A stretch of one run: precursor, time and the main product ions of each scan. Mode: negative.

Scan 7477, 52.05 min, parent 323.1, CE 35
++++ (over 50%): 160.9 233.1. +++ (20 to 50%): 100.9 113.0 143.1 305.2. ++ (5 to 20%): 125.0 131.0 179.0 202.9 221.0 235.2 277.0 293.0.

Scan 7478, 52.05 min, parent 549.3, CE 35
++++ (over 50%): 531.4. +++ (20 to 50%): 403.3. ++ (5 to 20%): 231.2 385.3 503.4 532.4. + (up to 5%): 275.1 359.3 369.3 421.3 455.3 487.5 505.4 513.4.

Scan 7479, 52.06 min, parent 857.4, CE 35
++++ (over 50%): 811.3. + (up to 5%): 487.5 812.0 839.2.

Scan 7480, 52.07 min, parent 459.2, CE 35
++++ (over 50%): 279.1. ++ (5 to 20%): 179.1 205.1 234.9 414.6 441.4. + (up to 5%): 335.3 363.3 369.3 387.3 412.8 413.5 428.8 440.5.

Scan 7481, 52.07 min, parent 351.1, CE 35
++++ (over 50%): 173.0 305.1. ++ (5 to 20%): 111.0 323.2. + (up to 5%): 143.0 155.0 179.1 203.0 263.3 287.1 289.0 291.2 307.2 333.2.

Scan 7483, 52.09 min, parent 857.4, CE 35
++++ (over 50%): 811.3. + (up to 5%): 487.6.

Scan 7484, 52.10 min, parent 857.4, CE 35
++++ (over 50%): 811.2. ++ (5 to 20%): 812.4. + (up to 5%): 487.5.

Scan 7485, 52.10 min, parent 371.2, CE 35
++++ (over 50%): 327.2. ++ (5 to 20%): 198.2 309.4 325.1 353.2. + (up to 5%): 284.3 310.3 323.3.

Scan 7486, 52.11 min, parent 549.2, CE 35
++++ (over 50%): 531.3. +++ (20 to 50%): 403.4. ++ (5 to 20%): 231.2 369.1 385.5 503.3 505.3. + (up to 5%): 359.2 421.4 460.2 487.5 504.5 513.3 532.4.

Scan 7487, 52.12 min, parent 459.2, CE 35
++++ (over 50%): 279.2. ++ (5 to 20%): 179.0 205.1 413.2. + (up to 5%): 139.2 217.0 235.1 369.4 379.3 397.3 414.4 415.3 424.0 441.4.

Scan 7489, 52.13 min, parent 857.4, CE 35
++++ (over 50%): 811.3. + (up to 5%): 487.5.

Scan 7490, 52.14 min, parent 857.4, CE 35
++++ (over 50%): 811.2. + (up to 5%): 487.5 812.1.

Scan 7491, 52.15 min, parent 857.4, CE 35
++++ (over 50%): 812.3. ++ (5 to 20%): 813.3. + (up to 5%): 488.5.

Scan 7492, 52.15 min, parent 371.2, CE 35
++++ (over 50%): 327.2. ++ (5 to 20%): 198.2 309.3 325.2 353.2. + (up to 5%): 284.2 296.2 310.2.

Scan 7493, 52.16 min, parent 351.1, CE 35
++++ (over 50%): 173.0 305.1. ++ (5 to 20%): 333.3. + (up to 5%): 111.0 143.0 155.0 179.1 202.9 245.2 289.1 306.7 307.4 323.2 332.7.

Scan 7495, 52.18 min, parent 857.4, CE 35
++++ (over 50%): 811.3. + (up to 5%): 487.4.

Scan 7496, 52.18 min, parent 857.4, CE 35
++++ (over 50%): 812.3. + (up to 5%): 488.6 813.3.

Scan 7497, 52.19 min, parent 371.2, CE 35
++++ (over 50%): 327.3. ++ (5 to 20%): 309.2 325.1 353.2. + (up to 5%): 198.2 284.2 310.4.

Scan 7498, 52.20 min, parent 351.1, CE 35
++++ (over 50%): 173.0 305.0. ++ (5 to 20%): 307.3. + (up to 5%): 111.0 143.0 154.9 161.2 179.0 202.9 245.1 289.0 315.2 323.1 333.4.

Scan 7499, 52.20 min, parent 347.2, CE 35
++++ (over 50%): 257.2 281.3 299.3 301.3 329.3. +++ (20 to 50%): 143.1 223.2 237.3 243.3 263.3. ++ (5 to 20%): 155.1 185.1 239.4 279.3.

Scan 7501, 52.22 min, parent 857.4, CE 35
++++ (over 50%): 812.4. ++ (5 to 20%): 811.8. + (up to 5%): 813.3.

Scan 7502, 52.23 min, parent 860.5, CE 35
++++ (over 50%): 813.3. ++ (5 to 20%): 814.4. + (up to 5%): 811.6 816.3.

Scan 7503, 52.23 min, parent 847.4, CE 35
++++ (over 50%): 487.4. ++ (5 to 20%): 323.0 359.2 811.3. + (up to 5%): 437.2 469.4 561.3 662.2 746.8 769.2 771.7 781.6 803.4 828.7.

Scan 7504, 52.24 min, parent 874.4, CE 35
++++ (over 50%): 609.6 647.5 650.5 702.9 830.4 844.2. +++ (20 to 50%): 367.2 422.1 610.4 732.1 759.1 763.7 779.0 856.4.

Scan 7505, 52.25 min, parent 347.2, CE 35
++++ (over 50%): 257.3 281.3 299.2 301.4 329.3. +++ (20 to 50%): 143.1 223.2 237.2 243.3 263.3. ++ (5 to 20%): 239.3 261.3 287.1 311.2.

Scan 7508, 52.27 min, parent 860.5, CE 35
++++ (over 50%): 813.3. +++ (20 to 50%): 814.4. + (up to 5%): 786.4 811.4.

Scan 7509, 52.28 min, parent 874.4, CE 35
++++ (over 50%): 550.5 700.5 782.4 794.6 830.3. +++ (20 to 50%): 358.2 521.0 564.3 693.5 706.4 712.2 732.2 810.4 847.1.

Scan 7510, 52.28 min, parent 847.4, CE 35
++++ (over 50%): 487.4. +++ (20 to 50%): 811.4. ++ (5 to 20%): 359.1. + (up to 5%): 323.3 437.5 469.3 505.3 757.3 801.4 803.3 828.7 829.4.

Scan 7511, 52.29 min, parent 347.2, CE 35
++++ (over 50%): 257.2 281.3 299.3 301.3 329.4. +++ (20 to 50%): 143.0 223.3 237.3 243.3 263.2. ++ (5 to 20%): 155.1 239.3 279.2 287.2.

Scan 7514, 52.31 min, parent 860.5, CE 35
++++ (over 50%): 813.4. +++ (20 to 50%): 812.8 814.4. + (up to 5%): 489.6 712.4 770.4 792.1 811.5 816.5 842.4.

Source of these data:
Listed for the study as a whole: food metagenome, blank sample
Mass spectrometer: LTQ-FT (Thermo Fisher Scientific)
Sample: food: Honey; organism: food metagenome
Study: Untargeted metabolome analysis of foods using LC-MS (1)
